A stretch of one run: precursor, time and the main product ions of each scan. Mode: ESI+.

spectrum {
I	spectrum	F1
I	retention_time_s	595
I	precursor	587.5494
m/z (Th)	Int. %
135.001	9
158.966	28
159.967	10
160.970	7
200.952	9
226.954	31
227.970	10
235.132	10
244.034	9
285.080	11
330.281	9
331.233	9
336.923	21
337.927	7
339.942	6
390.861	7
404.905	8
514.910	8
518.325	10
519.263	6
571.435	8
587.548	100
}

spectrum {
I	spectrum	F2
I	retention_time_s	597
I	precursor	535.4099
m/z (Th)	Int. %
91.980	9
120.007	12
129.982	14
158.966	16
197.966	10
200.942	15
221.969	9
226.952	38
260.929	11
265.966	23
270.973	9
294.924	12
329.242	8
362.922	17
439.241	9
475.318	9
503.810	10
511.918	8
532.524	10
533.320	10
533.847	13
535.406	100
}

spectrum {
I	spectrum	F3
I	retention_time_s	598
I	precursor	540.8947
m/z (Th)	Int. %
120.005	9
129.986	11
132.969	7
132.987	9
135.003	11
140.961	12
158.964	9
173.087	9
174.954	7
197.969	9
200.953	100
201.958	7
210.089	10
226.952	26
265.965	12
266.963	11
298.953	11
333.241	9
336.931	18
360.285	8
428.064	8
435.317	8
}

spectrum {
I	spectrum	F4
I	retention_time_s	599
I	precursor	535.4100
m/z (Th)	Int. %
106.953	14
129.989	11
158.960	12
175.961	12
200.949	10
216.919	10
226.951	26
227.957	11
228.950	14
243.946	12
265.961	42
340.132	15
348.288	10
362.939	24
388.887	11
430.911	12
471.810	14
500.790	15
532.515	11
533.314	11
533.388	11
535.406	100
}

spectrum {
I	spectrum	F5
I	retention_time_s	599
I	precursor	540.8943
m/z (Th)	Int. %
129.989	16
134.998	19
147.999	18
158.966	24
159.969	16
180.988	12
200.953	100
201.956	18
202.945	12
203.047	14
226.955	42
241.954	13
243.941	15
263.162	12
265.962	16
336.939	15
367.193	13
382.411	14
425.216	12
446.895	16
508.228	15
539.347	14
}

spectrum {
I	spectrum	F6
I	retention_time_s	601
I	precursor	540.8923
m/z (Th)	Int. %
106.951	12
132.003	13
132.988	12
158.968	12
200.951	100
200.988	13
201.959	14
202.906	12
226.953	36
265.963	11
268.939	12
278.187	18
291.884	11
308.842	11
324.042	11
325.147	13
334.064	11
336.929	25
378.906	12
382.249	12
470.214	11
486.844	12
}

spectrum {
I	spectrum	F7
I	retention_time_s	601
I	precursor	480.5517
m/z (Th)	Int. %
78.069	2
106.951	6
132.983	6
142.944	6
197.122	7
200.960	5
226.951	6
242.288	6
256.306	5
343.153	4
345.154	5
350.961	4
360.952	3
436.831	3
442.272	6
449.230	5
461.251	5
476.414	4
477.257	3
478.271	5
480.548	100
}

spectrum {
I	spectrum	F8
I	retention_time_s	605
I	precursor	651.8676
m/z (Th)	Int. %
158.968	30
173.020	17
174.944	18
176.937	15
198.968	21
200.957	57
209.075	15
226.952	100
228.958	16
242.928	15
243.941	34
244.932	18
265.961	18
310.923	23
311.014	18
311.256	19
336.931	17
404.878	16
430.908	15
442.871	16
462.864	16
498.897	19
}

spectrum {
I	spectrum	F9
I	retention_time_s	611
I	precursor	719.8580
m/z (Th)	Int. %
129.990	22
158.966	38
226.951	100
240.969	20
242.931	29
243.943	25
265.960	16
311.930	17
325.154	16
362.929	42
363.927	20
366.909	17
378.928	26
380.949	15
422.890	15
440.291	15
446.895	40
469.279	19
469.930	17
472.900	24
601.190	19
717.550	17
}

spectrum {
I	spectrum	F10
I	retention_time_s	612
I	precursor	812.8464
m/z (Th)	Int. %
158.963	19
197.967	18
226.951	100
243.944	18
294.939	19
334.927	18
336.915	24
362.930	49
363.935	18
430.909	47
431.917	18
469.927	22
472.903	25
537.911	27
540.884	22
607.905	19
608.870	53
609.901	25
624.862	18
676.795	24
676.867	24
810.588	20
}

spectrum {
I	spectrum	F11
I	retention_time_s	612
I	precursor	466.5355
m/z (Th)	Int. %
129.992	20
137.053	10
158.964	21
197.976	5
222.914	6
226.951	23
242.290	11
251.124	10
256.960	10
279.267	11
329.172	9
349.193	11
431.202	4
447.402	6
464.300	8
464.691	4
466.533	100
}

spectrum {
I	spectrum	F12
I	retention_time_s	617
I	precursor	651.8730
m/z (Th)	Int. %
90.975	20
158.962	14
159.971	16
200.955	33
226.953	100
227.946	15
244.933	14
252.965	16
265.967	15
268.961	15
294.942	17
329.240	15
336.915	17
349.215	24
350.168	16
362.917	16
401.928	17
430.903	15
517.121	16
587.629	16
649.450	19
649.536	14
}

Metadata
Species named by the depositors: Scleractinia
Mass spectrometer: maXis
Preparation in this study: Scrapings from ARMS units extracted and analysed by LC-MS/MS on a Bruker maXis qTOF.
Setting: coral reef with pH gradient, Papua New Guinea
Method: maXis qTOF LC-MS
Material: ARMS unit scrapings
Dataset: Papua New Guinea pH gradient ARMS
Keywords: marine, coral, ARMS
MassIVE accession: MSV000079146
